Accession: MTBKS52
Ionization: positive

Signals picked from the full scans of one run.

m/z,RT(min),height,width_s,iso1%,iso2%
452.988,1.45,1.9e1,6,-,-
432.971,1.46,1.1e1,5,-,-
264.980,1.46,1.1e1,5,-,-
187.949,1.47,5.1e0,3,-,-
141.020,1.48,3.8e1,7,-,-
145.052,1.48,7.1e0,8,-,-
355.929,1.48,6.1e0,5,-,-
462.988,1.49,4.6e1,3,-,-
307.086,1.49,1.8e1,7,-,-
443.969,1.49,1.7e1,4,-,-
229.153,1.49,1.3e1,5,-,-
125.023,1.50,4.5e1,5,-,-
228.052,1.50,1.9e1,4,-,-
187.028,1.50,1.3e1,6,-,-
408.008,1.50,1.1e1,4,-,-
227.022,1.51,4.6e1,5,-,-
125.026,1.51,3.9e1,6,-,-
544.089,1.51,1.1e1,5,-,-
223.068,1.51,9.1e0,3,-,-
452.996,1.51,3.6e1,4,-,-
247.138,1.51,2.2e1,2,-,-
336.960,1.51,1.2e1,6,-,-
281.988,1.51,6.1e0,4,-,-
170.077,1.51,3.0e0,5,-,-
442.978,1.52,2.8e1,4,-,-
231.995,1.52,7.2e0,4,-,-
287.983,1.53,2.6e1,5,-,-
123.013,1.53,1.3e1,4,-,-
170.023,1.53,1.2e1,5,-,-
143.953,1.53,9.1e0,3,-,-
263.960,1.54,3.2e1,8,-,-
147.032,1.54,2.6e1,7,-,-
147.081,1.54,1.4e1,5,-,-
111.010,1.55,4.2e1,8,-,-
435.987,1.55,1.3e1,6,-,-
409.034,1.56,3.8e1,4,-,-
201.962,1.56,3.6e1,7,-,-
381.084,1.56,2.8e1,3,-,-
248.043,1.57,2.3e1,5,-,-
289.989,1.57,1.6e1,3,-,-
392.970,1.57,1.1e1,4,-,-
485.045,1.57,1.0e1,4,-,-
297.081,1.57,6.1e0,8,-,-
402.893,1.57,4.8e0,7,-,-
484.010,1.58,7.1e0,4,-,-
427.024,1.58,5.1e0,5,-,-
175.105,1.59,8.1e0,2,-,-
344.933,1.60,5.1e0,4,-,-
143.958,1.61,2.0e1,3,-,-
381.080,1.62,1.7e1,4,-,-
115.044,1.62,1.6e1,5,-,-
128.956,1.62,3.0e1,5,-,-
140.997,1.63,9.9e0,2,-,-
322.086,1.63,8.1e0,6,-,-
128.035,1.64,6.1e0,6,-,-
203.062,1.64,5.1e0,6,-,-
143.962,1.65,2.1e1,4,-,-
104.108,1.65,9.5e0,4,-,-
361.942,1.65,9.1e0,5,-,-
154.973,1.65,8.1e0,8,-,-
116.069,1.66,7.3e0,4,-,-
113.025,1.67,7.1e0,7,-,-
187.116,1.67,1.1e1,5,-,-
143.038,1.69,9.1e0,4,-,-
127.039,1.69,8.4e0,4,-,-
348.075,1.70,2.1e1,5,-,-
186.959,1.70,1.8e1,8,-,-
281.069,1.70,5.1e0,6,-,-
213.968,1.71,9.8e0,5,-,-
228.974,1.72,4.2e1,4,-,-
246.149,1.72,1.3e1,5,-,-
381.093,1.72,1.2e1,6,-,-
305.978,1.72,7.1e0,2,-,-
104.105,1.73,1.0e1,5,-,-
148.061,1.74,1.3e1,5,-,-
349.962,1.74,7.1e0,4,-,-
112.955,1.74,5.3e0,4,-,-
307.089,1.75,1.7e1,5,-,-
135.945,1.75,9.0e0,3,-,-
360.142,1.76,1.4e1,3,-,-
131.060,1.76,4.1e0,3,-,-
524.216,1.77,1.3e1,4,-,-
157.032,1.78,5.4e0,4,-,-
121.068,1.78,3.5e1,5,-,-
594.167,1.78,1.3e1,3,-,-
538.132,1.79,3.2e1,4,-,-
697.114,1.79,1.8e1,3,-,-
117.936,1.79,1.0e1,6,-,-
127.043,1.79,9.3e0,9,-,-
516.131,1.80,1.7e1,2,-,-
673.186,1.81,1.9e1,4,-,-
816.288,1.81,1.2e1,4,-,-
114.971,1.81,1.2e1,10,-,-
126.961,1.81,3.2e0,4,-,-
128.956,1.82,2.9e1,8,-,-
111.027,1.82,1.0e1,4,-,-
115.041,1.84,1.0e1,5,-,-
114.070,1.84,9.1e0,6,-,-
594.184,1.87,1.4e1,5,-,-
217.960,1.88,4.4e1,4,-,-
